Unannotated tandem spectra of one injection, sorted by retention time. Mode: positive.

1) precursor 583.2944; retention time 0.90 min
1. 303.1422=100.0
2. 304.1436=14.5
3. 301.1281=10.7

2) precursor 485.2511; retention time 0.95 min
1. 188.0710=100.0
2. 205.0966=20.2
3. 189.0744=13.4
4. 146.0612=8.6
5. 159.0932=5.0

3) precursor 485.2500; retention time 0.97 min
1. 188.0701=100.0
2. 205.0957=27.7
3. 146.0613=14.4
4. 189.0737=7.7
5. 144.0803=4.6
6. 206.1048=4.2
7. 319.1507=4.0

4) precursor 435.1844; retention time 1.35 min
1. 435.1833=100.0
2. 433.1678=38.6

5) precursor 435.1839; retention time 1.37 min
1. 435.1834=100.0
2. 433.1708=22.7

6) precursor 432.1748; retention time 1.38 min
1. 303.1387=100.0
2. 119.1065=77.1
3. 133.0506=70.0
4. 101.0979=69.3
5. 226.0760=64.3
6. 319.1072=57.1

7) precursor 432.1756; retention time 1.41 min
1. 83.0868=100.0
2. 169.0655=85.0
3. 226.0788=84.2
4. 319.1073=78.3
5. 115.0399=77.5
6. 149.0649=70.0

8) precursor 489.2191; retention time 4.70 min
1. 487.2542=100.0
2. 85.0292=15.4
3. 145.0477=12.0
4. 307.1936=5.4
5. 127.0429=4.9

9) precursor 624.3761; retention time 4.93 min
1. 622.0309=100.0
2. 540.0085=10.4
3. 624.3757=10.3
4. 306.1561=8.7
5. 477.9914=4.2

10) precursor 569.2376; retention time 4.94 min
1. 277.0005=100.0
2. 234.9915=33.0
3. 278.0032=14.3
4. 295.0142=11.2
5. 261.0062=9.8
6. 343.1733=8.3
7. 253.0039=8.1
8. 271.2425=6.9
9. 381.0482=6.1
10. 337.0189=6.0
11. 147.1182=5.4
12. 200.9831=5.3
13. 161.1354=4.9
14. 121.1016=4.8

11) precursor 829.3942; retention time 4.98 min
1. 250.1563=100.0
2. 829.3950=40.6
3. 356.1983=15.6
4. 251.1588=14.5
5. 338.1880=14.3
6. 310.1933=11.1
7. 723.3528=6.8
8. 474.2040=6.5
9. 146.0609=6.4
10. 293.1297=5.7
11. 312.2074=4.1

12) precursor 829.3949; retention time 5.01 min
1. 250.1561=100.0
2. 829.3947=37.0
3. 356.1988=15.2
4. 251.1591=14.1
5. 338.1876=14.0
6. 310.1926=11.7
7. 723.3538=6.5
8. 146.0608=6.5
9. 293.1297=6.1
10. 474.2034=5.7
11. 312.2054=4.3

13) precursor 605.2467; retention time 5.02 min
1. 279.0405=100.0
2. 321.0505=25.4
3. 389.0405=23.4
4. 261.0289=18.1
5. 237.0293=17.2
6. 335.0656=11.9
7. 467.0730=10.9
8. 219.0187=10.0
9. 407.0504=8.0
10. 280.0431=7.8
11. 271.2435=6.3
12. 85.0291=5.8
13. 489.2558=5.7
14. 347.0291=5.6

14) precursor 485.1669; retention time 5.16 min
1. 177.0555=100.0
2. 145.0508=27.9
3. 145.0304=24.9
4. 178.0602=23.7
5. 127.0409=12.7
6. 85.0289=8.6
7. 149.0620=8.0
8. 97.0301=4.7
9. 146.0553=4.7

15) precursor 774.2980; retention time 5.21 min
1. 177.0561=100.0
2. 279.0404=82.9
3. 305.1039=33.3
4. 321.0513=27.9
5. 389.0441=26.7
6. 467.0736=19.7
7. 335.0676=18.0
8. 261.0316=15.1
9. 178.0611=14.0
10. 489.2506=13.6
11. 407.0551=13.3
12. 323.1141=13.2
13. 280.0443=12.2
14. 601.1451=10.0

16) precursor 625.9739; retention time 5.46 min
1. 623.0328=100.0
2. 622.0303=18.7
3. 624.0341=15.7
4. 541.0098=8.2
5. 540.0079=5.4
6. 279.0413=5.3

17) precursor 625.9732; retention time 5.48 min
1. 623.0328=100.0
2. 622.0296=19.4
3. 624.0339=15.8
4. 541.0093=8.1
5. 540.0068=5.3

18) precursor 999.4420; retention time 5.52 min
1. 785.3774=100.0
2. 785.8820=87.5
3. 614.3247=66.8
4. 786.3833=48.4
5. 614.8238=45.2
6. 467.0727=44.9
7. 321.0480=34.3
8. 279.0390=26.7
9. 615.3260=23.4
10. 751.3480=22.8
11. 389.0387=16.8
12. 712.3527=16.3
13. 563.2534=15.3
14. 145.0518=15.1

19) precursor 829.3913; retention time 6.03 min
1. 146.0606=100.0
2. 291.1140=65.6
3. 619.2560=33.2
4. 355.1305=27.6
5. 293.1292=23.4
6. 309.1245=22.2
7. 500.1823=19.1
8. 620.2621=18.8
9. 474.2051=18.5
10. 120.0822=16.0
11. 292.1162=15.8
12. 270.1140=8.9
13. 829.3934=8.7
14. 147.0643=8.6

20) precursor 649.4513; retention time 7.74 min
1. 649.4490=100.0
2. 337.1060=11.7
3. 338.1173=3.1

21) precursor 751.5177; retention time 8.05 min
1. 751.5202=100.0
2. 493.3889=6.8

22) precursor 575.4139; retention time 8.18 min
1. 575.4153=100.0
2. 572.0334=6.0

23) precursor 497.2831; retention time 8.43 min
1. 497.2864=100.0
2. 494.5666=58.0
3. 495.5711=31.3
4. 495.3484=9.6
5. 441.2161=6.0

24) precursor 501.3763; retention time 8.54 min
1. 501.3771=100.0
2. 499.3777=12.8

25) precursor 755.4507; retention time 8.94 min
1. 277.1822=100.0
2. 611.4340=79.9
3. 612.4352=44.5
4. 137.0598=24.2
5. 249.1885=15.3
6. 184.0737=12.5
7. 278.1831=12.3
8. 295.1914=11.1
9. 351.2179=10.8
10. 231.1764=10.6
11. 613.4429=10.5
12. 335.2604=10.4
13. 755.4465=8.6
14. 250.1885=6.4

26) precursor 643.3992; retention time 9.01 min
1. 517.3928=100.0
2. 518.3931=26.9
3. 335.2605=12.5
4. 95.0896=9.2
5. 148.9985=7.9
6. 519.3971=7.3
7. 183.1421=6.4
8. 147.1160=6.2
9. 641.4282=5.9
10. 133.0979=5.3
11. 521.4200=4.8
12. 107.0864=4.7
13. 261.2183=4.7
14. 183.0537=4.6

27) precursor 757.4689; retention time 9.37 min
1. 613.4468=100.0
2. 277.1807=93.4
3. 614.4512=37.5
4. 184.0735=29.9
5. 137.0595=21.9
6. 249.1850=18.0
7. 278.1822=16.1
8. 231.1748=12.5
9. 351.2175=10.2
10. 631.4568=9.6
11. 337.2742=8.9
12. 615.4485=7.7
13. 632.4620=5.2
14. 755.4534=4.9

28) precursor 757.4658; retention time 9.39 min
1. 277.1805=100.0
2. 613.4470=98.7
3. 614.4515=41.8
4. 137.0595=24.7
5. 249.1859=20.5
6. 184.0740=19.8
7. 278.1841=17.6
8. 615.4562=9.1
9. 295.1919=8.9
10. 231.1740=8.6
11. 337.2775=8.3
12. 631.4579=7.7
13. 351.2169=7.4
14. 183.0430=5.0

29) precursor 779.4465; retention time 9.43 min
1. 184.0743=100.0
2. 653.4374=27.8
3. 779.4468=27.2
4. 654.4448=9.7
5. 185.0796=5.6

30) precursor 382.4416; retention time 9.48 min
1. 382.4429=100.0

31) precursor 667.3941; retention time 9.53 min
1. 541.3862=100.0
2. 667.3945=68.7
3. 542.3890=45.5
4. 148.9982=27.2
5. 664.4393=11.8
6. 519.4040=9.5
7. 664.9396=9.1
8. 559.4018=7.7
9. 387.1617=7.5
10. 560.4041=5.5
11. 520.4033=5.3
12. 543.3876=4.7
13. 467.2637=4.3

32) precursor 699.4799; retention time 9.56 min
1. 699.4773=100.0
2. 573.4949=22.2
3. 574.4843=10.7
4. 577.5176=9.7
5. 599.5070=6.6
6. 313.2732=6.3
7. 575.5005=5.6
8. 601.5259=5.4
9. 576.5119=4.9
10. 261.2270=4.7

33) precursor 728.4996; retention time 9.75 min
1. 728.4972=100.0
2. 599.5011=17.7
3. 552.5024=13.2
4. 601.5200=9.9
5. 603.5322=8.7
6. 570.5026=8.4
7. 600.5102=8.4
8. 149.0009=7.5
9. 280.2664=7.1
10. 262.2557=5.5
11. 604.5424=5.1
12. 725.5010=5.0
13. 337.1049=4.7
14. 389.2517=4.4

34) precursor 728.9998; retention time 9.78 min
1. 729.0011=100.0
2. 337.1067=42.5
3. 727.4911=30.1
4. 599.4996=16.9
5. 603.5405=12.4
6. 552.4974=10.9
7. 601.5178=10.9
8. 339.2884=8.8
9. 148.9964=7.3
10. 338.1086=6.7
11. 298.2747=6.5
12. 600.4960=5.8
13. 183.0418=5.7
14. 261.2171=5.2

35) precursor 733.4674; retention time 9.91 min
1. 277.1805=100.0
2. 589.4466=90.2
3. 590.4506=39.4
4. 137.0598=24.9
5. 249.1872=20.5
6. 278.1829=16.3
7. 313.2751=13.4
8. 351.2167=9.7
9. 231.1760=9.4
10. 295.1906=8.4
11. 591.4564=8.2
12. 607.4556=6.1
13. 203.1810=4.5

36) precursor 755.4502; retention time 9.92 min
1. 755.4480=100.0
2. 184.0742=93.7
3. 629.4395=89.3
4. 630.4445=41.8
5. 631.4380=12.5
6. 277.1828=11.7
7. 335.1853=7.7
8. 647.4534=6.8
9. 149.0008=5.2
10. 613.4511=4.8
11. 317.1753=4.6
12. 415.2170=4.4
13. 629.5485=4.4
14. 573.4941=4.2

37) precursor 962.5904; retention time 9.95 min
1. 962.5905=100.0
2. 681.3459=6.0
3. 683.3612=5.3
4. 682.3478=2.1
5. 684.3637=1.7
6. 335.2610=1.7
7. 337.2711=1.2
8. 799.5272=1.2

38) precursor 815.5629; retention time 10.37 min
1. 815.5604=100.0
2. 687.6306=6.7
3. 813.5085=6.3
4. 337.1024=4.9
5. 629.5494=2.7
6. 688.6325=2.6
7. 184.0722=2.3
8. 644.4053=2.1
9. 447.2958=2.0
10. 505.3449=1.9

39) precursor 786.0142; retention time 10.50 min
1. 786.0146=100.0
2. 184.0746=33.8
3. 599.5041=13.7
4. 601.5187=10.1
5. 600.5039=6.7
6. 659.6011=5.9
7. 603.5356=5.3
8. 783.5590=4.1
9. 649.4169=3.9
10. 329.2476=3.8
11. 660.6055=3.8
12. 417.2490=3.7
13. 263.2354=3.7
14. 185.0710=3.6

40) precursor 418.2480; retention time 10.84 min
1. 151.0754=100.0
2. 416.3639=42.8
3. 150.0690=25.0
4. 191.1065=18.5
5. 152.0792=10.1
6. 192.1118=7.1
7. 311.0254=6.7
8. 217.0130=6.4
9. 122.0762=6.2
10. 189.0089=5.9
11. 157.0163=5.5

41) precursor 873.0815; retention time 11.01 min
1. 873.0778=100.0
2. 200.1223=3.6
3. 707.4607=3.3
4. 649.4043=2.8
5. 765.5112=2.7
6. 871.5632=2.6
7. 591.3788=2.5
8. 849.5646=2.4
9. 850.0759=2.2

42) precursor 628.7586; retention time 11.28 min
1. 628.7609=100.0
2. 360.3258=13.0
3. 614.5266=10.1
4. 318.3161=8.5
5. 426.3777=7.0
6. 145.1037=6.6
7. 625.3069=6.6
8. 626.3114=6.1
9. 422.3735=5.9
10. 173.1296=5.8
11. 157.1029=5.7
12. 131.0839=4.6
13. 396.3581=4.5

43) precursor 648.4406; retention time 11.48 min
1. 648.4390=100.0
2. 337.1066=21.8
3. 389.2530=3.5
4. 632.4328=3.1
5. 632.1062=2.9

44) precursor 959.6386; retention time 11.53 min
1. 959.6401=100.0
2. 591.3782=3.3
3. 417.2415=3.3
4. 707.4465=3.0
5. 765.4788=3.0
6. 533.3231=2.9
7. 115.0744=2.4
8. 823.5364=2.3
9. 957.6226=2.2

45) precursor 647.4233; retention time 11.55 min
1. 647.4227=100.0
2. 337.1064=37.3
3. 632.4243=17.1
4. 632.7501=8.7
5. 394.2419=7.3
6. 563.3679=6.0

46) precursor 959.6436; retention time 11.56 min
1. 959.6391=100.0
2. 957.6545=4.7
3. 475.2895=4.1
4. 957.1523=3.0
5. 765.4979=2.9

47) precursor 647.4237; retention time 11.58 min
1. 647.4229=100.0
2. 337.1082=43.9

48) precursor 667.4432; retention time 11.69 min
1. 667.4442=100.0
2. 651.4333=6.1
3. 651.7718=4.2
4. 423.2598=4.0
5. 665.5424=3.9

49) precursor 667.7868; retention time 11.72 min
1. 667.7828=100.0
2. 665.5330=5.0
3. 651.4358=4.8
4. 652.0964=4.7
5. 651.7720=4.4
6. 475.2928=3.8
7. 649.4090=3.2

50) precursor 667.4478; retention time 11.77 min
1. 667.4510=100.0
2. 652.1052=3.9
3. 533.3344=3.2
4. 651.4396=2.8
5. 380.2475=2.7
6. 632.4321=2.5
7. 475.2870=2.4

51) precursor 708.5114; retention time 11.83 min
1. 607.3931=100.0
2. 663.4550=89.1
3. 551.3300=81.2
4. 495.2676=78.0
5. 664.4549=48.4
6. 608.3980=45.9
7. 552.3348=31.7
8. 496.2720=24.6
9. 439.2075=11.5
10. 609.4000=10.0
11. 687.4678=9.3
12. 553.3358=6.1
13. 440.2115=5.6
14. 705.8008=5.5

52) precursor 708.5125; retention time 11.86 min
1. 551.3290=100.0
2. 607.3930=73.5
3. 495.2666=67.9
4. 663.4536=66.1
5. 664.4589=44.9
6. 608.3943=40.0
7. 552.3358=33.9
8. 496.2694=21.4
9. 439.2052=12.9
10. 665.4600=10.0
11. 609.3998=6.3
12. 497.2700=5.7
13. 705.4637=4.3

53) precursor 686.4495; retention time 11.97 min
1. 686.4494=100.0
2. 670.7854=8.0
3. 671.1228=5.4
4. 559.5175=3.6
5. 475.2918=3.4
6. 671.4457=3.1
7. 87.0434=2.7
8. 452.2871=2.7

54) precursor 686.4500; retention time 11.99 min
1. 686.4498=100.0
2. 670.7858=5.4
3. 671.1273=4.9
4. 559.5065=4.2
5. 615.4969=4.0
6. 533.3300=3.1

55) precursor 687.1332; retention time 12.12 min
1. 687.1354=100.0
2. 685.4371=12.0
3. 616.5055=10.1
4. 615.4954=7.3
5. 380.2471=3.3
6. 670.7621=2.9

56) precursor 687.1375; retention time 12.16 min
1. 687.1348=100.0
2. 616.5020=51.4
3. 685.4337=31.6
4. 615.4980=24.4
5. 617.5101=6.4
6. 467.3147=5.2

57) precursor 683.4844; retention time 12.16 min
1. 615.4980=100.0
2. 616.4997=42.9
3. 681.4188=9.4
4. 617.5023=8.4

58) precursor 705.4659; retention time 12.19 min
1. 705.4655=100.0
2. 641.5134=26.0
3. 642.5167=12.7
4. 690.1275=8.4
5. 510.3276=5.5
6. 690.4757=5.1

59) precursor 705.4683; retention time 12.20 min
1. 705.4676=100.0
2. 641.5102=16.8
3. 690.4592=7.6
4. 417.2427=7.1
5. 690.1322=6.0
6. 423.7684=5.6
7. 690.8013=5.3

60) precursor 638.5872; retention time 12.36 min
1. 638.5877=100.0
2. 296.2953=49.7
3. 324.3262=31.8
4. 297.2986=16.0
5. 307.3229=14.5
6. 325.3271=9.3
7. 280.3008=8.4
8. 175.1499=8.1
9. 297.2565=7.7
10. 187.1536=6.0
11. 123.1164=4.7
12. 121.1029=3.7
13. 161.1346=3.6
14. 135.1187=3.4

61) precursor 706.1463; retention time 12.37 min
1. 706.1461=100.0
2. 365.1379=7.7

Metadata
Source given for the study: food metagenome
MS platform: maXis
Extract: ethanol
Material: food and beverage
Method: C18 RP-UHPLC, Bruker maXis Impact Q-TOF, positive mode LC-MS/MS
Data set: Global Foodomics dataset 3500
Accession: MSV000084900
